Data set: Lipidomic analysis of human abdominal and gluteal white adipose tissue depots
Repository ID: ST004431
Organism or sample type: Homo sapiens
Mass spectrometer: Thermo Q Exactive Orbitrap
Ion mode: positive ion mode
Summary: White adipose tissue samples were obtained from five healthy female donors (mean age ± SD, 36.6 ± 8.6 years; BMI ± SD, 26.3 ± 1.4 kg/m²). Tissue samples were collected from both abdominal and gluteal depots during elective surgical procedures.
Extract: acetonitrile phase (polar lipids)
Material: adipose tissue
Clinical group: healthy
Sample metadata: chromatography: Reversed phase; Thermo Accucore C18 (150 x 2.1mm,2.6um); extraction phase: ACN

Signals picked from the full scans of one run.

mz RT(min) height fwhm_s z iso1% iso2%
760.616 12.63 2.0e5 14 - - -
901.637 12.63 1.2e5 22 - - -
826.631 12.63 1.1e5 11 - - -
439.316 12.63 9.7e4 285 - - -
370.296 12.63 7.7e4 1208 - - -
788.677 12.67 3.6e5 16 - - -
772.587 12.67 3.4e5 16 1 54 -
913.747 12.67 2.5e5 11 - - -
788.715 12.67 1.8e5 14 - - -
416.374 12.67 1.8e5 264 - - -
908.791 12.67 1.3e5 11 - - -
734.605 12.67 1.3e5 16 - - -
640.393 12.67 9.9e4 62 - - -
270.279 12.67 7.7e4 13 - - -
593.945 12.67 7.5e4 73 - - -
778.576 12.72 3.6e5 14 1 51 -
365.106 12.72 3.0e5 1241 - - -
826.573 12.72 3.0e5 19 1 42 -
946.575 12.72 2.7e5 16 1 51 -
895.577 12.72 2.0e5 19 - - -
868.557 12.72 1.6e5 16 1 55 -
1014.562 12.72 1.3e5 14 - - -
811.099 12.72 1.3e5 11 - - -
651.335 12.72 6.5e4 19 - - -
788.558 12.76 3.6e5 14 - - -
684.578 12.81 1.0e5 56 - - -
849.776 12.81 8.3e4 30 - - -
341.233 12.81 7.6e4 1109 - - -
836.732 12.81 7.5e4 29 - - -
776.557 12.85 4.9e5 14 1 48 -
922.291 12.85 4.7e5 11 1 93 81
798.539 12.85 2.3e5 11 - - -
764.641 12.85 1.6e5 32 1 61 -
726.623 12.85 8.5e4 32 - - -
659.483 12.85 7.9e4 48 - - -
483.342 12.85 7.7e4 40 - - -
257.190 12.85 7.6e4 19 - - -
259.191 12.85 6.5e4 46 - - -
807.566 12.90 1.7e5 11 - - -
823.640 12.90 8.4e4 11 - - -
